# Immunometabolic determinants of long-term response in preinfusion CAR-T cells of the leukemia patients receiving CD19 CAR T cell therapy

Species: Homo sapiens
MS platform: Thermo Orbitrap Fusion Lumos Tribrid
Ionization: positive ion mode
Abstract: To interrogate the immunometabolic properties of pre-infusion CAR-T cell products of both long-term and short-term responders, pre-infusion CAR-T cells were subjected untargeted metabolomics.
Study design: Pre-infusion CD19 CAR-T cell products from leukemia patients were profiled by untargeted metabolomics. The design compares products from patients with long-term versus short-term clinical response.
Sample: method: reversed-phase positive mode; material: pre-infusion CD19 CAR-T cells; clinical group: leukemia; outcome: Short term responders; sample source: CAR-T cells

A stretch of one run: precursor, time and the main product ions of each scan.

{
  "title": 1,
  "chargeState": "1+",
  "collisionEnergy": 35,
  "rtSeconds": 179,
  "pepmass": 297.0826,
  "mzs": [73.0467, 91.0572, 209.0116, 223.0274, 225.0431, 227.0224, 229.0018, 248.9889, 265.0201, 266.9993, 268.9785, 281.0514, 283.0307, 285.0101],
  "intensities": [0.34, 0.26, 0.05, 0.03, 0.30, 0.06, 0.05, 0.03, 0.25, 0.94, 0.03, 1.00, 0.91, 0.03]
}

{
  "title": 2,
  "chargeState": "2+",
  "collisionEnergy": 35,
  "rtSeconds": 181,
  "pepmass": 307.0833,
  "mzs": [76.0392, 84.0443, 130.0498, 131.0451, 149.6175, 162.0220, 177.0330, 179.0487, 231.0438, 235.0210, 243.0438, 257.0771, 275.5676, 355.0747],
  "intensities": [0.11, 0.91, 1.00, 0.12, 0.10, 0.12, 0.31, 0.17, 0.47, 0.18, 0.14, 0.11, 0.09, 0.30]
}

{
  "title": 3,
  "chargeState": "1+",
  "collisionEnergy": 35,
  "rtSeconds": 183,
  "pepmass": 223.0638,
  "mzs": [57.0698, 73.0467, 75.0435, 91.0573, 93.0542, 151.0242, 169.0345, 191.0009, 192.9978, 196.9759, 207.0322, 209.0117, 211.0087, 214.9852],
  "intensities": [0.04, 0.11, 0.04, 0.09, 0.03, 0.05, 0.04, 0.05, 0.04, 0.02, 0.10, 1.00, 0.76, 0.03]
}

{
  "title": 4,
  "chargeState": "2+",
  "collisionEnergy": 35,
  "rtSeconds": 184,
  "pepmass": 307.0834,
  "mzs": [76.0392, 84.0443, 130.0498, 131.0450, 162.0219, 177.0330, 179.0487, 231.0437, 235.0209, 243.0438, 257.0770, 275.5677, 298.5706, 355.0746],
  "intensities": [0.10, 0.91, 1.00, 0.12, 0.15, 0.27, 0.16, 0.44, 0.18, 0.13, 0.11, 0.10, 0.10, 0.31]
}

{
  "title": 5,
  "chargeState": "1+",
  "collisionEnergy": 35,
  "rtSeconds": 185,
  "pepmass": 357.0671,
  "mzs": [73.0466, 74.0462, 74.0500, 75.0434, 91.0571, 92.0567, 92.0605, 93.0539, 269.9780, 270.9757, 271.9763, 286.0098, 287.0071, 288.0071],
  "intensities": [0.88, 0.26, 0.15, 0.23, 1.00, 0.22, 0.16, 0.24, 0.07, 0.16, 0.24, 0.38, 0.46, 0.84]
}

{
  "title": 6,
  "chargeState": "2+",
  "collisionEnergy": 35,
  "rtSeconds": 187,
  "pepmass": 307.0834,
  "mzs": [76.0393, 84.0443, 130.0499, 131.0451, 162.0220, 177.0331, 179.0487, 185.0382, 231.0439, 235.0212, 243.0440, 257.0775, 275.5677, 355.0748],
  "intensities": [0.11, 0.84, 1.00, 0.13, 0.11, 0.34, 0.15, 0.08, 0.42, 0.19, 0.13, 0.11, 0.09, 0.37]
}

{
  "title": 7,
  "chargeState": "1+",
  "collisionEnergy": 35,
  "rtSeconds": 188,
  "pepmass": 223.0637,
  "mzs": [73.0467, 75.0436, 91.0573, 93.0543, 105.0333, 151.0240, 191.0011, 192.9981, 207.0322, 209.0118, 211.0088, 212.9874, 214.9856, 216.9826],
  "intensities": [0.13, 0.04, 0.10, 0.03, 0.04, 0.03, 0.07, 0.06, 0.13, 1.00, 0.71, 0.03, 0.04, 0.03]
}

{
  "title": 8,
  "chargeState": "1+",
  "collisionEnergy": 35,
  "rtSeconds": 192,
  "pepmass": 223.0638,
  "mzs": [73.0467, 75.0437, 81.0698, 91.0573, 93.0540, 95.0855, 105.0338, 113.0960, 151.0242, 169.0349, 207.0322, 209.0118, 211.0087, 214.9862],
  "intensities": [0.14, 0.04, 0.05, 0.10, 0.04, 0.04, 0.04, 0.03, 0.03, 0.05, 0.11, 1.00, 0.69, 0.05]
}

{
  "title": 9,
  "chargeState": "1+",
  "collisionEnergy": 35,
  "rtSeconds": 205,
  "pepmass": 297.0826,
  "mzs": [61.0104, 73.0468, 91.0573, 209.0118, 223.0277, 225.0434, 227.0228, 229.0020, 265.0203, 266.9997, 268.9792, 281.0516, 283.0311, 285.0101],
  "intensities": [0.01, 0.31, 0.28, 0.03, 0.03, 0.27, 0.07, 0.05, 0.11, 0.90, 0.02, 0.45, 1.00, 0.03]
}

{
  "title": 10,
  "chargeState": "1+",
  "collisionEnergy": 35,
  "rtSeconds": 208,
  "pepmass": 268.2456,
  "mzs": [59.0310, 61.0103, 73.0467, 75.0260, 77.0416, 79.0208, 91.0573, 93.0365, 105.0729, 119.0886, 136.0617, 161.1355, 227.2195, 245.2301],
  "intensities": [0.35, 0.16, 0.27, 0.33, 0.45, 0.12, 0.52, 0.48, 0.23, 0.10, 1.00, 0.06, 0.12, 0.45]
}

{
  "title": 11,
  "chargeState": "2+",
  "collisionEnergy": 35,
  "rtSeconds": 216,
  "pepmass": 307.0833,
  "mzs": [76.0393, 84.0443, 130.0499, 131.0452, 149.6215, 162.0221, 177.0332, 179.0489, 231.0440, 235.0211, 243.0441, 257.0774, 275.5679, 355.0749],
  "intensities": [0.13, 0.91, 1.00, 0.15, 0.10, 0.11, 0.30, 0.19, 0.42, 0.19, 0.13, 0.10, 0.11, 0.28]
}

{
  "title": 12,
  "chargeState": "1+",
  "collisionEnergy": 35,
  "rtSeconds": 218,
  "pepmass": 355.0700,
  "mzs": [73.0465, 74.0461, 74.0498, 75.0433, 91.0570, 92.0565, 92.0603, 93.0538, 141.0782, 270.9757, 271.9760, 286.0096, 287.0069, 288.0072],
  "intensities": [0.78, 0.17, 0.14, 0.21, 1.00, 0.22, 0.16, 0.23, 0.09, 0.18, 0.24, 0.31, 0.42, 0.84]
}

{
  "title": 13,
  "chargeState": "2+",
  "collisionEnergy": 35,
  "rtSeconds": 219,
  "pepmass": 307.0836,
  "mzs": [76.0393, 84.0443, 130.0498, 131.0451, 162.0219, 177.0330, 179.0488, 185.0380, 231.0437, 235.0210, 243.0436, 257.0771, 275.5677, 355.0747],
  "intensities": [0.10, 0.87, 1.00, 0.13, 0.09, 0.28, 0.17, 0.09, 0.38, 0.18, 0.14, 0.11, 0.10, 0.32]
}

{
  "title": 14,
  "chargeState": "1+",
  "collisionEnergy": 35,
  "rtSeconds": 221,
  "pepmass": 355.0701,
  "mzs": [73.0467, 74.0462, 74.0500, 75.0260, 91.0572, 92.0568, 92.0605, 267.9994, 268.9785, 269.9787, 285.0098, 286.0101, 303.0204, 304.0210],
  "intensities": [0.73, 0.14, 0.08, 0.04, 0.92, 0.18, 0.11, 0.04, 0.15, 0.31, 0.42, 1.00, 0.03, 0.05]
}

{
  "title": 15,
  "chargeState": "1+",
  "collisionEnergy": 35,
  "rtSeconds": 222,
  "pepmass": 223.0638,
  "mzs": [73.0467, 75.0437, 81.0697, 91.0572, 93.0542, 151.0244, 169.0348, 191.0013, 192.9795, 192.9981, 198.9720, 207.0323, 209.0118, 211.0088],
  "intensities": [0.11, 0.03, 0.03, 0.09, 0.03, 0.04, 0.05, 0.06, 0.04, 0.05, 0.05, 0.12, 1.00, 0.77]
}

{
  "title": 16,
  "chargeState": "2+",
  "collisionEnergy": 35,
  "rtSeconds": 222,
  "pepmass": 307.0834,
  "mzs": [76.0392, 84.0443, 130.0498, 131.0450, 140.0164, 162.0218, 177.0330, 178.2841, 179.0486, 231.0436, 235.0206, 243.0441, 275.5677, 355.0746],
  "intensities": [0.13, 0.93, 1.00, 0.13, 0.08, 0.10, 0.32, 0.08, 0.18, 0.42, 0.19, 0.10, 0.09, 0.35]
}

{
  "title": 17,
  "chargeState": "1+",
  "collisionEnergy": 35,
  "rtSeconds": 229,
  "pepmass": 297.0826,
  "mzs": [73.0469, 91.0575, 209.0120, 223.0277, 225.0435, 227.0227, 229.0019, 248.9888, 265.0203, 266.9997, 268.9788, 281.0516, 283.0310, 285.0100],
  "intensities": [0.31, 0.22, 0.03, 0.03, 0.25, 0.05, 0.05, 0.03, 0.23, 0.79, 0.02, 1.00, 0.87, 0.03]
}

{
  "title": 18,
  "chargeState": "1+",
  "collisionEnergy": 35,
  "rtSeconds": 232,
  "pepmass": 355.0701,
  "mzs": [61.0102, 73.0466, 74.0462, 74.0499, 75.0258, 91.0571, 92.0567, 92.0604, 267.9995, 268.9786, 269.9787, 285.0099, 286.0102, 304.0206],
  "intensities": [0.03, 0.72, 0.13, 0.09, 0.03, 0.89, 0.17, 0.11, 0.05, 0.15, 0.32, 0.42, 1.00, 0.05]
}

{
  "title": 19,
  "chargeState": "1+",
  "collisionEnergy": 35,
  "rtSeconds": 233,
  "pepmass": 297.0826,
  "mzs": [73.0468, 75.0261, 91.0574, 209.0119, 223.0276, 225.0431, 227.0224, 229.0017, 265.0201, 266.9994, 268.9785, 281.0514, 283.0307, 285.0100],
  "intensities": [0.24, 0.01, 0.22, 0.02, 0.04, 0.27, 0.06, 0.05, 0.11, 0.83, 0.02, 0.49, 1.00, 0.03]
}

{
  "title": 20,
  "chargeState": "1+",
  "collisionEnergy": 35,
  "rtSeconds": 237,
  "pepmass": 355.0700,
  "mzs": [73.0466, 74.0462, 74.0499, 75.0434, 91.0571, 92.0567, 92.0604, 93.0539, 141.0783, 270.9758, 271.9759, 286.0098, 287.0068, 288.0073],
  "intensities": [0.83, 0.20, 0.16, 0.25, 1.00, 0.31, 0.14, 0.21, 0.13, 0.13, 0.27, 0.31, 0.47, 0.78]
}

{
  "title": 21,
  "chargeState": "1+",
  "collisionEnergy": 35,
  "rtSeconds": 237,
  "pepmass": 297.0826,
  "mzs": [73.0466, 91.0572, 209.0117, 223.0274, 225.0431, 227.0224, 229.0016, 248.9889, 265.0201, 266.9993, 268.9787, 281.0514, 283.0306, 285.0096],
  "intensities": [0.32, 0.22, 0.03, 0.03, 0.25, 0.05, 0.04, 0.02, 0.21, 0.77, 0.02, 1.00, 0.81, 0.02]
}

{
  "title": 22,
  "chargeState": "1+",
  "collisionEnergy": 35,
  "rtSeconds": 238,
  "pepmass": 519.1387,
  "mzs": [73.0466, 91.0572, 149.0448, 167.0552, 221.0842, 225.0430, 239.0952, 281.0512, 283.0309, 299.0621, 344.9769, 359.0288, 415.0374, 503.1083],
  "intensities": [0.13, 0.10, 0.30, 0.28, 0.06, 0.08, 0.07, 0.36, 0.10, 1.00, 0.24, 0.10, 0.21, 0.05]
}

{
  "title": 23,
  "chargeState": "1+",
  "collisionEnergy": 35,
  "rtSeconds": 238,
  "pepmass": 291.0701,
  "mzs": [159.0279, 291.0704],
  "intensities": [1.00, 0.10]
}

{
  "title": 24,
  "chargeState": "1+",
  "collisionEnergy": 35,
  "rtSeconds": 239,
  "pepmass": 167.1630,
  "mzs": [61.0919, 65.0868, 81.1149, 90.0931, 103.1247, 109.1099, 121.0843, 121.1576, 126.1366, 149.0451, 149.1526, 150.1367, 151.0244, 167.1632],
  "intensities": [0.04, 0.05, 0.02, 0.02, 0.02, 0.06, 0.02, 0.49, 0.09, 0.02, 0.04, 0.04, 0.03, 1.00]
}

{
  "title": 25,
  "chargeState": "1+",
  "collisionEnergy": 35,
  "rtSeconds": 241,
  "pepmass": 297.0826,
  "mzs": [73.0468, 91.0573, 209.0119, 223.0274, 225.0433, 227.0223, 229.0017, 248.9878, 265.0201, 266.9994, 268.9790, 281.0514, 283.0307, 285.0094],
  "intensities": [0.33, 0.28, 0.04, 0.03, 0.26, 0.05, 0.05, 0.02, 0.24, 0.81, 0.03, 1.00, 0.87, 0.03]
}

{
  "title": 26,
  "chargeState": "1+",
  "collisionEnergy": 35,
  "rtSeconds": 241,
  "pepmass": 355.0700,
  "mzs": [61.0103, 73.0467, 74.0463, 74.0501, 91.0573, 92.0568, 92.0606, 267.9991, 268.9785, 269.9789, 285.0099, 286.0103, 303.0203, 304.0204],
  "intensities": [0.03, 0.82, 0.14, 0.09, 0.84, 0.15, 0.11, 0.06, 0.15, 0.28, 0.44, 1.00, 0.02, 0.04]
}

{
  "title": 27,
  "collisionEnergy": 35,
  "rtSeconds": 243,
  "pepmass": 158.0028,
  "mzs": [60.9863, 63.0020, 70.0649, 78.9968, 84.0443, 87.0439, 87.0916, 95.0854, 97.0074, 106.9918, 111.9682, 112.0754, 125.0024, 158.0027],
  "intensities": [0.10, 0.05, 0.03, 0.60, 0.03, 0.03, 0.02, 0.02, 1.00, 0.89, 0.05, 0.07, 0.71, 0.03]
}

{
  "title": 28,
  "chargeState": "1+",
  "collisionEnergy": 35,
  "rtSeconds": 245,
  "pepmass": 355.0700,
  "mzs": [73.0466, 74.0462, 74.0500, 91.0572, 92.0566, 92.0604, 262.9756, 267.9983, 268.9786, 269.9787, 285.0098, 286.0099, 304.0206, 317.9123],
  "intensities": [0.69, 0.13, 0.10, 0.89, 0.14, 0.10, 0.03, 0.06, 0.10, 0.33, 0.37, 1.00, 0.06, 0.03]
}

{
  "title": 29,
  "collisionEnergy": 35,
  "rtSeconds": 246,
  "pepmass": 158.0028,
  "mzs": [60.9864, 63.0020, 70.0650, 78.9969, 84.0442, 87.0440, 97.0075, 98.0600, 106.9919, 111.9684, 112.0756, 125.0025, 140.0706, 158.0025],
  "intensities": [0.09, 0.03, 0.04, 0.59, 0.03, 0.03, 1.00, 0.02, 0.86, 0.03, 0.05, 0.64, 0.02, 0.04]
}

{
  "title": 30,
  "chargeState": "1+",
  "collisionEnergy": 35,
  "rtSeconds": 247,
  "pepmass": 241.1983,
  "mzs": [67.0543, 75.0260, 77.0417, 93.0365, 109.1011, 115.0573, 119.0523, 199.8150, 213.1669, 241.1986],
  "intensities": [0.04, 0.88, 0.03, 1.00, 0.04, 0.07, 0.03, 0.03, 0.07, 0.44]
}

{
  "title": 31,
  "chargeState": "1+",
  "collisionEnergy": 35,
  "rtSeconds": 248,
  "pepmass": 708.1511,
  "mzs": [97.0291, 133.0848, 136.0628, 199.0956, 315.0855, 348.0486, 348.0736, 361.0904, 428.0405],
  "intensities": [0.03, 0.01, 1.00, 0.02, 0.03, 0.03, 0.71, 0.03, 0.02]
}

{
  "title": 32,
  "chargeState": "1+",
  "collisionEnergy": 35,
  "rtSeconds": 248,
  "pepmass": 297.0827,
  "mzs": [73.0466, 85.9064, 86.0004, 91.0544, 91.0572, 96.9412, 142.9544, 225.0432, 227.0221, 229.0016, 265.0199, 266.9993, 281.0513, 283.0307],
  "intensities": [0.31, 0.03, 0.03, 0.04, 0.28, 0.04, 0.04, 0.28, 0.06, 0.07, 0.24, 0.88, 1.00, 1.00]
}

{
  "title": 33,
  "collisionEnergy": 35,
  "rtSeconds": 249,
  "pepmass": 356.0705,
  "mzs": [73.0466, 74.0462, 74.0500, 91.0572, 92.0566, 92.0604, 136.0615, 267.9985, 268.9781, 269.9786, 285.0095, 286.0100, 304.0206, 356.0710],
  "intensities": [0.38, 0.08, 0.04, 0.39, 0.08, 0.08, 0.03, 0.03, 0.08, 0.11, 0.18, 0.47, 0.03, 1.00]
}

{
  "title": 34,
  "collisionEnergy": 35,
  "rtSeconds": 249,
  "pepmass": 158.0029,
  "mzs": [60.9864, 63.0020, 70.0651, 78.9969, 84.0442, 95.0491, 95.0854, 97.0075, 98.0601, 106.9918, 112.0756, 125.0025, 140.0704, 158.0027],
  "intensities": [0.10, 0.03, 0.02, 0.55, 0.02, 0.02, 0.02, 1.00, 0.01, 0.84, 0.05, 0.64, 0.02, 0.03]
}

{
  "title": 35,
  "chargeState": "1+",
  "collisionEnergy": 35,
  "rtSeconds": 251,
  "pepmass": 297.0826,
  "mzs": [73.0467, 75.0746, 86.9539, 91.0573, 121.0841, 168.0462, 225.0430, 229.0015, 265.0201, 266.9994, 278.7483, 281.0514, 283.0307],
  "intensities": [0.34, 0.05, 0.05, 0.22, 0.12, 0.04, 0.26, 0.05, 0.22, 0.81, 0.04, 1.00, 0.94]
}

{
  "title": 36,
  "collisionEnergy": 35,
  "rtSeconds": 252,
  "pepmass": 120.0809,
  "mzs": [77.0386, 78.9971, 91.0543, 92.0576, 93.0699, 95.0491, 97.0076, 97.0558, 102.0465, 103.0543, 104.0495, 105.0448, 118.0652, 120.0808],
  "intensities": [0.09, 0.01, 0.13, 0.03, 0.08, 0.20, 0.02, 0.01, 0.02, 0.69, 0.01, 0.06, 0.02, 1.00]
}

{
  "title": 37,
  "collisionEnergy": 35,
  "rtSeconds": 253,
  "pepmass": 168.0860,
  "mzs": [80.0575, 93.0608, 94.0732, 95.0765, 104.0576, 105.0609, 109.0558, 121.0843, 122.0875, 133.0558],
  "intensities": [0.02, 0.01, 0.01, 0.03, 0.05, 0.21, 0.01, 0.15, 1.00, 0.02]
}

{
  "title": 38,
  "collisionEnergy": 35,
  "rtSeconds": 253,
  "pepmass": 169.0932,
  "mzs": [79.0542, 92.0575, 94.0732, 95.0765, 96.0800, 104.0576, 105.0610, 106.0643, 121.0843, 122.0875, 123.0909, 132.0525, 169.0955],
  "intensities": [0.02, 0.01, 0.03, 0.01, 0.01, 0.19, 0.05, 0.10, 1.00, 0.20, 0.53, 0.01, 0.03]
}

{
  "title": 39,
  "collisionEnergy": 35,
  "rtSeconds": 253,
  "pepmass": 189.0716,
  "mzs": [52.9505, 55.0542, 61.0512, 72.0443, 73.0286, 87.0440, 99.9201, 114.9709, 119.0857, 143.1177, 189.0718],
  "intensities": [0.30, 0.43, 0.32, 0.58, 0.43, 0.53, 0.31, 0.61, 0.36, 0.46, 1.00]
}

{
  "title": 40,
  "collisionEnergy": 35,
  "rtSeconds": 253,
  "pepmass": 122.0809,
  "mzs": [56.9647, 78.0419, 79.0452, 79.0542, 92.0575, 93.0609, 94.0732, 95.0491, 95.0765, 96.0524, 97.0557, 104.0576, 105.0609, 107.0729],
  "intensities": [0.03, 0.11, 0.06, 0.07, 0.07, 0.17, 0.06, 0.03, 0.12, 0.17, 0.13, 0.07, 1.00, 0.05]
}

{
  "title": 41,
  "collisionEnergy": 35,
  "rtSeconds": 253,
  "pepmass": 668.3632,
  "mzs": [152.0280, 189.0715, 211.0536, 402.2769],
  "intensities": [0.23, 0.27, 1.00, 0.22]
}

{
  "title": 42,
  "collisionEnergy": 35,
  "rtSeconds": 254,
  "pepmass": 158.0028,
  "mzs": [60.9864, 63.0020, 70.0650, 78.9969, 84.0443, 87.0440, 95.0491, 95.0855, 97.0075, 106.9919, 112.0755, 113.0710, 125.0025, 158.0029],
  "intensities": [0.08, 0.02, 0.02, 0.47, 0.02, 0.02, 0.02, 0.01, 1.00, 0.77, 0.05, 0.01, 0.72, 0.02]
}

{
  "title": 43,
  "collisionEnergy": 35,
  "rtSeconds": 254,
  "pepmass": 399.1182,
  "mzs": [81.1105, 89.9320, 101.0039, 121.0842, 167.0896, 211.0538, 242.7415, 251.0464, 281.9919, 399.1192],
  "intensities": [0.03, 0.03, 0.03, 0.04, 0.05, 1.00, 0.03, 0.08, 0.04, 0.59]
}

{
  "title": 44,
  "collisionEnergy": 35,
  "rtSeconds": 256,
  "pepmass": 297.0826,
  "mzs": [66.0625, 73.0467, 91.0573, 156.9589, 161.8121, 201.9318, 225.0433, 229.0022, 234.1264, 246.7698, 265.0198, 266.9994, 281.0515, 283.0308],
  "intensities": [0.05, 0.33, 0.25, 0.05, 0.05, 0.06, 0.22, 0.05, 0.05, 0.05, 0.15, 0.73, 1.00, 0.85]
}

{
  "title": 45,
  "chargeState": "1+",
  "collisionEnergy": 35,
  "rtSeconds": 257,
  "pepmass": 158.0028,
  "mzs": [60.9864, 63.0021, 70.0651, 78.9970, 87.0439, 95.0855, 97.0076, 98.0601, 106.9920, 112.0756, 116.0707, 125.0026, 130.0080, 158.0029],
  "intensities": [0.08, 0.02, 0.03, 0.53, 0.01, 0.02, 1.00, 0.02, 0.85, 0.04, 0.02, 0.67, 0.02, 0.03]
}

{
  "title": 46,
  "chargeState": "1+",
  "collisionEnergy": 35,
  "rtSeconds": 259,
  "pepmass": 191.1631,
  "mzs": [57.0558, 65.0867, 80.9449, 81.1149, 83.0603, 84.0666, 98.9555, 105.9630, 116.9662, 139.9822, 144.9615, 167.9772, 170.0341, 191.1633],
  "intensities": [0.02, 0.04, 0.03, 0.01, 0.20, 0.62, 0.01, 0.04, 0.08, 0.08, 0.01, 0.08, 0.01, 1.00]
}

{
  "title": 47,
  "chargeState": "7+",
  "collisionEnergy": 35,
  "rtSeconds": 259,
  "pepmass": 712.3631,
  "mzs": [658.9487, 664.5477, 664.7482, 709.6501, 709.7930, 709.9358, 712.3653, 813.0832, 813.2510, 813.4175, 813.5847, 813.7527, 830.9110, 831.4095],
  "intensities": [0.09, 0.09, 0.11, 0.11, 0.12, 0.10, 1.00, 0.11, 0.17, 0.13, 0.11, 0.08, 0.12, 0.12]
}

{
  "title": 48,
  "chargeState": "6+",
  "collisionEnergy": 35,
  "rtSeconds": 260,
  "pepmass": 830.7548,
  "mzs": [178.2814, 226.1190, 240.1348, 244.1298, 777.8981, 778.1466, 813.4170, 821.4188, 823.4236, 827.9242, 828.4233, 830.7576, 935.9735, 936.4797],
  "intensities": [0.04, 0.04, 0.03, 0.02, 0.02, 0.03, 0.03, 0.02, 0.03, 0.02, 0.02, 1.00, 0.02, 0.02]
}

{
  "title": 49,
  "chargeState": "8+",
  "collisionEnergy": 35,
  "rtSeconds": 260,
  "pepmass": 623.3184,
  "mzs": [178.2840, 620.9420, 621.0670, 621.1927, 621.3182, 621.5704, 623.3198, 696.9272, 697.0716, 697.2148, 697.3576, 697.5011, 697.7869, 778.3887],
  "intensities": [0.33, 0.32, 0.32, 0.27, 0.28, 0.13, 0.20, 0.18, 0.89, 0.97, 0.50, 1.00, 0.26, 0.15]
}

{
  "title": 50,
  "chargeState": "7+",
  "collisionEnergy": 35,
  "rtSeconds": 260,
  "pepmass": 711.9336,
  "mzs": [664.5463, 664.7479, 709.6491, 709.7914, 709.9349, 710.0760, 711.9366, 813.0824, 813.2499, 813.4157, 813.5846, 830.9087, 831.4095, 831.9094],
  "intensities": [0.39, 0.55, 0.68, 0.62, 0.63, 0.42, 0.54, 0.48, 0.84, 1.00, 0.86, 0.72, 0.58, 0.42]
}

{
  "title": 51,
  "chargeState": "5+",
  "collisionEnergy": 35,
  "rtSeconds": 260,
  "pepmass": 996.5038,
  "mzs": [178.2844, 226.1189, 244.1294, 313.1876, 936.4827, 940.4844, 975.6989, 993.0929, 993.3005, 996.5056, 1037.5304, 1152.3331, 1369.6979, 1660.8030],
  "intensities": [0.05, 0.05, 0.03, 0.03, 0.02, 0.02, 0.04, 0.03, 0.08, 1.00, 0.02, 0.04, 0.02, 0.02]
}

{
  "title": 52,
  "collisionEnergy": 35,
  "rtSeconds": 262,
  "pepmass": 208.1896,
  "mzs": [56.9649, 71.0603, 84.9596, 102.9704, 110.1414, 121.0842, 125.9863, 138.1365, 143.9969, 156.9746, 158.9901, 174.9851, 184.9695, 208.1900],
  "intensities": [0.03, 1.00, 0.40, 0.04, 0.02, 0.09, 0.06, 0.04, 0.03, 0.06, 0.02, 0.28, 0.34, 0.04]
}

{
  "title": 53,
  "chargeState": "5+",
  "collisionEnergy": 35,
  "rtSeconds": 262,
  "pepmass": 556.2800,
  "mzs": [178.2876, 199.1808, 552.8781, 553.0800, 556.2815, 621.3480, 621.8502, 638.8093, 662.7758, 663.2781, 670.8828, 671.3841, 671.8854, 719.3190],
  "intensities": [0.36, 0.24, 0.21, 0.18, 0.59, 0.64, 0.27, 0.23, 1.00, 0.53, 0.75, 0.38, 0.25, 0.22]
}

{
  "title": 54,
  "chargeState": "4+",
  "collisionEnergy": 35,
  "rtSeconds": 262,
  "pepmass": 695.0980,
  "mzs": [178.2892, 199.1804, 253.0933, 368.1205, 628.2585, 658.3354, 690.8470, 691.0959, 691.3480, 695.0990, 851.4071, 851.7371, 887.4259, 1082.4801],
  "intensities": [0.04, 0.15, 0.04, 0.05, 0.04, 0.04, 0.04, 0.04, 0.04, 1.00, 0.07, 0.04, 0.04, 0.04]
}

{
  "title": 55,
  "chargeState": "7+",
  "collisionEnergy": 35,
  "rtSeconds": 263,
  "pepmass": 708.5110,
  "mzs": [348.0707, 569.2602, 706.0685, 708.5118, 774.4211, 788.4277, 788.6298, 807.2504, 807.7534, 810.8439, 811.2410, 887.9651, 888.4626, 902.3579],
  "intensities": [0.17, 0.04, 0.04, 1.00, 0.04, 0.04, 0.06, 0.04, 0.04, 0.06, 0.05, 0.05, 0.06, 0.06]
}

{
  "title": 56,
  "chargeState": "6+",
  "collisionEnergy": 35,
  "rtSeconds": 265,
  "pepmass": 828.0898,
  "mzs": [213.0878, 226.1196, 240.1353, 773.8990, 774.1494, 825.2618, 825.4277, 826.4423, 828.0995, 830.9034, 831.4050, 935.9758, 936.4773, 993.5076],
  "intensities": [0.02, 0.04, 0.03, 0.02, 0.02, 0.02, 0.02, 0.02, 1.00, 0.04, 0.04, 0.02, 0.02, 0.02]
}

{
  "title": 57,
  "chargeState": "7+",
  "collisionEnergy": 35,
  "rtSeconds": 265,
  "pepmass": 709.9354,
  "mzs": [661.3489, 661.5492, 707.2260, 707.3691, 707.5117, 707.6552, 709.9426, 810.4185, 810.5851, 810.7525, 810.9193, 811.0867, 830.9080, 831.4091],
  "intensities": [0.09, 0.09, 0.09, 0.09, 0.11, 0.09, 1.00, 0.13, 0.16, 0.19, 0.13, 0.08, 0.12, 0.11]
}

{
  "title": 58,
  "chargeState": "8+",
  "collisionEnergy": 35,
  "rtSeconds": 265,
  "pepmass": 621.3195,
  "mzs": [618.9457, 619.0704, 619.1949, 619.3190, 621.3203, 655.7495, 655.9497, 694.6468, 694.7890, 694.9312, 695.0731, 695.2153, 695.3577, 695.5010],
  "intensities": [0.44, 0.45, 0.43, 0.54, 0.26, 0.22, 0.18, 0.24, 0.89, 0.92, 0.87, 1.00, 0.26, 0.21]
}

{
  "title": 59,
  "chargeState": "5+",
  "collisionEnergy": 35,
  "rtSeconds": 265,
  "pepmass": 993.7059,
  "mzs": [213.0878, 226.1196, 240.1353, 244.1302, 344.1292, 989.9141, 990.1130, 990.3104, 990.5193, 993.7100, 1101.5797, 1148.3434, 1148.5963, 1148.8468],
  "intensities": [0.02, 0.04, 0.02, 0.02, 0.01, 0.02, 0.02, 0.02, 0.02, 1.00, 0.01, 0.01, 0.02, 0.02]
}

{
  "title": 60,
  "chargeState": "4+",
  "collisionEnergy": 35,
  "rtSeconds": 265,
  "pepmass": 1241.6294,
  "mzs": [213.0876, 226.1194, 244.1300, 1101.5775, 1237.1355, 1237.3882, 1237.6377, 1241.6400, 1530.7905, 1531.1255, 1531.4585, 1531.7948, 1660.8119, 1661.8142],
  "intensities": [0.02, 0.04, 0.02, 0.01, 0.02, 0.02, 0.02, 1.00, 0.02, 0.04, 0.03, 0.01, 0.02, 0.01]
}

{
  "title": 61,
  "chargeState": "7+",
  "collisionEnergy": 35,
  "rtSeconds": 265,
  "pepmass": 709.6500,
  "mzs": [655.7499, 655.9508, 661.3487, 661.5495, 707.3662, 707.5092, 707.6519, 709.6537, 810.4184, 810.5853, 810.7524, 810.9199, 830.9084, 831.4102],
  "intensities": [0.35, 0.28, 0.30, 0.36, 0.44, 0.39, 0.29, 1.00, 0.54, 0.70, 0.69, 0.37, 0.40, 0.38]
}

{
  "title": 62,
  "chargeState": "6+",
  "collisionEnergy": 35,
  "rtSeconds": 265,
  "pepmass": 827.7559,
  "mzs": [178.2831, 226.1189, 240.1346, 244.1297, 773.8994, 774.1486, 774.4005, 810.5853, 825.0897, 827.7600, 830.9057, 831.4070, 936.4783, 993.5048],
  "intensities": [0.46, 0.95, 0.73, 0.44, 0.74, 0.44, 0.46, 0.54, 0.60, 0.93, 1.00, 0.84, 0.48, 0.47]
}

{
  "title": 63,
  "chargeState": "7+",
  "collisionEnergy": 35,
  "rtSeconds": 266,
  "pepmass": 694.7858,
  "mzs": [655.7493, 655.9493, 661.1473, 661.3481, 661.5483, 690.7886, 690.9318, 691.0750, 691.2183, 692.3566, 692.5009, 694.7882, 778.3851, 778.8864],
  "intensities": [0.13, 0.15, 0.10, 0.14, 0.11, 0.13, 0.23, 0.19, 0.21, 0.13, 0.16, 1.00, 0.19, 0.15]
}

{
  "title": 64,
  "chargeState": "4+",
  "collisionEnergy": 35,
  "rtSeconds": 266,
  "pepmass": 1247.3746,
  "mzs": [213.0871, 226.1190, 244.1295, 1242.6243, 1242.8738, 1243.1237, 1243.3732, 1247.3789, 1538.1096, 1538.4474, 1538.7822, 1539.1163, 1682.7893, 1683.7883],
  "intensities": [0.02, 0.04, 0.01, 0.02, 0.02, 0.02, 0.02, 1.00, 0.02, 0.04, 0.04, 0.02, 0.02, 0.01]
}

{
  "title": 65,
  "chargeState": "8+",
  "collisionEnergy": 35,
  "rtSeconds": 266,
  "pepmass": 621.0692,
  "mzs": [178.2882, 618.9432, 619.0682, 619.1926, 619.3182, 655.7490, 690.9294, 694.6429, 694.7861, 694.9294, 695.0728, 695.2158, 695.3591, 778.3852],
  "intensities": [0.11, 0.23, 0.56, 0.25, 0.30, 0.13, 0.19, 0.23, 0.53, 1.00, 0.38, 0.48, 0.12, 0.11]
}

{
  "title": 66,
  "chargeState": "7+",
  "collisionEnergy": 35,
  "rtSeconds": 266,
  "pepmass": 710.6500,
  "mzs": [655.9497, 661.7478, 661.9482, 707.3633, 707.5064, 707.6498, 707.7924, 710.6517, 810.7510, 810.9174, 811.0844, 830.9069, 831.4086, 831.9097],
  "intensities": [0.51, 0.43, 0.39, 0.39, 0.43, 0.53, 0.39, 0.94, 1.00, 1.00, 0.46, 0.43, 0.48, 0.38]
}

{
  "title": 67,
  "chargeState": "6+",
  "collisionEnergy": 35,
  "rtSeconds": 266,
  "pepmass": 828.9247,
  "mzs": [178.2818, 213.0872, 226.1188, 240.1346, 244.1294, 769.6427, 774.1486, 825.2518, 825.4216, 826.6830, 828.9255, 830.9064, 831.4056, 831.9086],
  "intensities": [0.43, 0.18, 0.25, 0.15, 0.13, 0.16, 0.16, 0.15, 0.17, 0.12, 1.00, 0.18, 0.22, 0.15]
}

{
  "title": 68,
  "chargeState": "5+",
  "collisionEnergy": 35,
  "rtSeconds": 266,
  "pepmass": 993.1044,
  "mzs": [178.2854, 213.0875, 226.1195, 240.1353, 244.1302, 972.5058, 972.7067, 989.9109, 990.1105, 990.3054, 993.1138, 1148.5995, 1148.8468, 1660.8152],
  "intensities": [0.13, 0.06, 0.10, 0.06, 0.05, 0.04, 0.05, 0.06, 0.04, 0.04, 1.00, 0.06, 0.04, 0.04]
}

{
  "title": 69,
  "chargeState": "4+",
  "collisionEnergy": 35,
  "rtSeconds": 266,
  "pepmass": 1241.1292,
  "mzs": [213.0874, 226.1192, 244.1298, 1101.5789, 1236.8844, 1237.1349, 1237.3870, 1241.1396, 1465.7810, 1530.4563, 1530.7904, 1531.1259, 1531.4597, 1660.8118],
  "intensities": [0.04, 0.08, 0.04, 0.04, 0.04, 0.04, 0.04, 1.00, 0.04, 0.04, 0.09, 0.10, 0.04, 0.05]
}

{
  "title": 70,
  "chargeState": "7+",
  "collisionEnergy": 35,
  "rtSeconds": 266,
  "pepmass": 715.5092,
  "mzs": [663.9534, 664.1541, 669.5520, 669.7529, 713.2231, 713.3657, 713.5093, 715.5114, 817.2546, 817.4218, 817.5885, 817.7560, 830.9067, 831.4070],
  "intensities": [0.32, 0.36, 0.30, 0.29, 0.39, 0.42, 0.46, 1.00, 0.40, 0.49, 0.37, 0.44, 0.50, 0.37]
}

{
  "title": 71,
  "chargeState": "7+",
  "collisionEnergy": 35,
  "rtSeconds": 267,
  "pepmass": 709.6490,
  "mzs": [178.2824, 656.1495, 661.7487, 661.9487, 707.5062, 707.6494, 707.7923, 707.9324, 810.7497, 810.9177, 811.0846, 811.2530, 831.4055, 831.9080],
  "intensities": [0.42, 0.38, 0.38, 0.34, 0.36, 0.42, 0.43, 0.35, 0.39, 1.00, 0.39, 0.34, 0.39, 0.24]
}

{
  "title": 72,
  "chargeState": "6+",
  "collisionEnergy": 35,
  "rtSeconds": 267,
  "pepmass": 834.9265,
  "mzs": [178.2876, 213.0873, 226.1189, 240.1346, 244.1294, 784.4070, 830.9100, 831.4101, 831.7577, 831.9209, 832.0921, 832.2591, 832.4249, 834.9292],
  "intensities": [0.03, 0.03, 0.04, 0.03, 0.02, 0.02, 0.04, 0.03, 0.02, 0.04, 0.04, 0.03, 0.03, 1.00]
}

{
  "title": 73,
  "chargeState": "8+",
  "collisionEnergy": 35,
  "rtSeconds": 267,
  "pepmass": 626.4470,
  "mzs": [624.0722, 624.1982, 624.3229, 624.4479, 626.4485, 663.9544, 682.6425, 700.5052, 700.6487, 700.7917, 700.9352, 701.0782, 701.2211, 701.3642],
  "intensities": [0.33, 0.45, 0.47, 0.47, 0.41, 0.16, 0.17, 0.32, 0.81, 0.94, 0.81, 1.00, 0.33, 0.22]
}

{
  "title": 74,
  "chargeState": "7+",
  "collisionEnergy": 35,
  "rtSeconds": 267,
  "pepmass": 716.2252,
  "mzs": [663.9533, 664.3553, 669.7534, 713.2252, 713.3684, 713.5089, 713.6525, 716.2260, 817.2519, 817.4218, 817.5884, 817.7542, 830.9074, 831.4084],
  "intensities": [0.10, 0.10, 0.15, 0.12, 0.20, 0.14, 0.10, 1.00, 0.09, 0.15, 0.18, 0.16, 0.16, 0.16]
}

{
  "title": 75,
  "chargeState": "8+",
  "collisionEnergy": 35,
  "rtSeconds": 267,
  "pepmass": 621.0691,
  "mzs": [619.0684, 619.1930, 619.3189, 655.9490, 656.1476, 656.3507, 676.4953, 676.6362, 694.7845, 694.9300, 695.0728, 695.2158, 695.3594, 695.5015],
  "intensities": [0.19, 0.60, 0.42, 0.18, 0.12, 0.13, 0.16, 0.13, 0.13, 0.52, 1.00, 0.79, 0.24, 0.16]
}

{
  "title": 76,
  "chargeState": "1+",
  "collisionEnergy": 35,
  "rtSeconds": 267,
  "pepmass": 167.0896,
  "mzs": [56.9648, 79.0542, 84.9597, 92.0575, 94.0732, 102.9703, 104.0576, 108.0525, 121.0842, 132.0525, 167.0898],
  "intensities": [0.02, 0.02, 0.17, 0.02, 0.03, 0.03, 0.20, 0.02, 1.00, 0.02, 0.02]
}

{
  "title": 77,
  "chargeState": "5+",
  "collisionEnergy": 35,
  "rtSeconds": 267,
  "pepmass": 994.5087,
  "mzs": [213.0870, 226.1188, 240.1345, 244.1296, 972.8978, 983.5061, 984.8943, 990.5023, 990.9046, 991.0168, 994.5091, 1032.1957, 1122.8395, 1149.0930],
  "intensities": [0.09, 0.15, 0.08, 0.10, 0.17, 0.06, 0.07, 0.07, 0.12, 0.06, 1.00, 0.07, 0.06, 0.09]
}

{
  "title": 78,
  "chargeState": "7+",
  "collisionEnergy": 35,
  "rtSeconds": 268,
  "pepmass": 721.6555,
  "mzs": [711.7957, 713.3668, 721.6572, 829.9269, 830.0932, 830.2603, 830.9099, 831.7588, 831.9252, 832.0934, 832.2605, 832.4268, 832.5944, 832.7614],
  "intensities": [0.16, 0.20, 1.00, 0.26, 0.20, 0.27, 0.22, 0.20, 0.58, 0.51, 0.62, 0.55, 0.43, 0.17]
}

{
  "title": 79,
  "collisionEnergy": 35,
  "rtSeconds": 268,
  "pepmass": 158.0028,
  "mzs": [60.9864, 63.0020, 70.0650, 78.9969, 87.0440, 87.0918, 95.0856, 97.0075, 106.9919, 112.0757, 125.0026, 134.9868, 140.0704, 158.0029],
  "intensities": [0.11, 0.04, 0.03, 0.55, 0.02, 0.02, 0.02, 1.00, 0.88, 0.05, 0.64, 0.02, 0.02, 0.04]
}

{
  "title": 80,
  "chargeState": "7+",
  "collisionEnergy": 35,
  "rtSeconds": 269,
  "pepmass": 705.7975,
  "mzs": [569.2584, 773.3156, 774.0193, 774.2200, 788.0267, 788.2271, 788.4276, 788.6286, 788.8284, 886.3636, 887.3666, 887.9651, 888.4661, 888.9677],
  "intensities": [0.62, 0.37, 0.52, 0.52, 0.35, 0.76, 0.92, 0.69, 0.44, 1.00, 0.45, 0.94, 0.91, 0.41]
}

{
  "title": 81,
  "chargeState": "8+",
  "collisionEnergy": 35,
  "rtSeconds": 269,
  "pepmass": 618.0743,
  "mzs": [569.2579, 618.0746, 657.0241, 657.1907, 676.0384, 689.7919, 689.9352, 690.0782, 690.2211, 690.3644, 706.8824, 707.0493, 707.2160, 788.4273],
  "intensities": [0.23, 1.00, 0.12, 0.17, 0.16, 0.23, 0.44, 0.30, 0.20, 0.22, 0.14, 0.21, 0.14, 0.12]
}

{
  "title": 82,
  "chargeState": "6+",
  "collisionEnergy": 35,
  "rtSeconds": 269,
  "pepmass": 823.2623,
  "mzs": [226.1192, 244.1298, 820.9329, 823.2704, 886.3630, 887.9646, 888.4656, 888.9676, 967.2730, 967.5220, 985.0305, 985.2810, 985.5320, 1105.5496],
  "intensities": [0.16, 0.10, 0.12, 1.00, 0.19, 0.27, 0.26, 0.12, 0.10, 0.12, 0.10, 0.13, 0.12, 0.11]
}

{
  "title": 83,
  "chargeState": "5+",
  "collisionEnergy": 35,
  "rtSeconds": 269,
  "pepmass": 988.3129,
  "mzs": [213.0875, 226.1193, 244.1300, 976.5166, 984.5217, 984.7221, 984.9198, 988.3218, 1105.5594, 1145.6089, 1145.8590, 1146.1089, 1146.3596, 1146.6101],
  "intensities": [0.03, 0.06, 0.04, 0.02, 0.03, 0.03, 0.03, 1.00, 0.02, 0.06, 0.08, 0.06, 0.04, 0.02]
}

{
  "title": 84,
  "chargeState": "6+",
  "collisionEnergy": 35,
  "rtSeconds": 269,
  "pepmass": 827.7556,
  "mzs": [178.2810, 213.0871, 226.1189, 240.1346, 244.1293, 773.6488, 773.9006, 774.4020, 820.5902, 825.0927, 825.4253, 827.7591, 830.9084, 831.4091],
  "intensities": [0.14, 0.09, 0.14, 0.12, 0.10, 0.10, 0.11, 0.09, 0.10, 0.10, 0.14, 1.00, 0.20, 0.14]
}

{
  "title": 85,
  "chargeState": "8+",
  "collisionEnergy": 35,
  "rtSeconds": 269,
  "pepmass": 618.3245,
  "mzs": [569.2573, 618.3244, 657.0233, 657.1901, 657.3574, 689.6473, 689.7911, 689.9341, 690.0774, 690.2205, 690.3639, 706.8815, 707.0481, 707.2156],
  "intensities": [0.49, 1.00, 0.36, 0.27, 0.27, 0.44, 0.89, 0.60, 0.67, 0.64, 0.32, 0.48, 0.26, 0.34]
}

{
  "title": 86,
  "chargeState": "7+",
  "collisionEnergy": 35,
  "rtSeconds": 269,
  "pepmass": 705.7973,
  "mzs": [178.2830, 569.2587, 705.8042, 774.0206, 774.2211, 774.4218, 788.2282, 788.4285, 788.6293, 886.3645, 887.3684, 887.9664, 888.4676, 888.9689],
  "intensities": [0.09, 0.13, 1.00, 0.11, 0.10, 0.09, 0.20, 0.21, 0.15, 0.22, 0.09, 0.21, 0.19, 0.08]
}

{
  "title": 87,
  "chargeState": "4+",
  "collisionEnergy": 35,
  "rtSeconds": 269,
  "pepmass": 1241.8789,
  "mzs": [178.2792, 178.2892, 213.0866, 226.1184, 244.1286, 1101.9000, 1236.8708, 1237.3700, 1241.8754, 1530.7775, 1531.1078, 1531.4438, 1660.7917, 1661.7976],
  "intensities": [0.03, 0.04, 0.02, 0.04, 0.02, 0.02, 0.02, 0.02, 1.00, 0.02, 0.03, 0.03, 0.02, 0.02]
}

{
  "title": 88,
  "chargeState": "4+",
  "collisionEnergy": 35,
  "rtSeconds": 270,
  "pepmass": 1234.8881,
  "mzs": [226.1190, 244.1298, 1230.3988, 1230.6501, 1230.8981, 1234.9009, 1521.4694, 1521.8048, 1527.1409, 1527.4749, 1527.8103, 1528.1431, 1774.9374, 1775.9390],
  "intensities": [0.05, 0.03, 0.02, 0.02, 0.02, 1.00, 0.02, 0.02, 0.06, 0.08, 0.07, 0.03, 0.02, 0.02]
}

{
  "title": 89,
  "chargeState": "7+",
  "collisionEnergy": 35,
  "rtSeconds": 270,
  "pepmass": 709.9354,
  "mzs": [655.7484, 661.3478, 661.5483, 707.3649, 707.5057, 707.6506, 709.9365, 810.4176, 810.5837, 810.7516, 810.9179, 811.0856, 830.9062, 831.4083],
  "intensities": [0.10, 0.09, 0.11, 0.09, 0.09, 0.08, 1.00, 0.11, 0.12, 0.17, 0.13, 0.10, 0.12, 0.10]
}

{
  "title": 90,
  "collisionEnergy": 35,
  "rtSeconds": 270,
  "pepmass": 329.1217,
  "mzs": [98.9841, 166.0557, 168.0714, 179.0592, 195.0541, 213.0647, 221.1247, 237.1199, 239.1355, 248.1074, 266.1182, 284.1287, 311.1117, 329.1223],
  "intensities": [0.15, 0.05, 0.05, 0.04, 0.13, 0.07, 0.17, 0.04, 0.47, 0.13, 1.00, 0.64, 0.05, 0.29]
}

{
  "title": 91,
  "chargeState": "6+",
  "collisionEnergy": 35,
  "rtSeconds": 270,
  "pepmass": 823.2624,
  "mzs": [226.1188, 244.1296, 820.5956, 821.0964, 823.2610, 886.3625, 887.9648, 888.4651, 888.9667, 916.6812, 917.2818, 985.0316, 985.2811, 985.5316],
  "intensities": [0.67, 0.39, 0.47, 0.36, 0.60, 0.62, 1.00, 0.96, 0.51, 0.42, 0.39, 0.67, 0.36, 0.58]
}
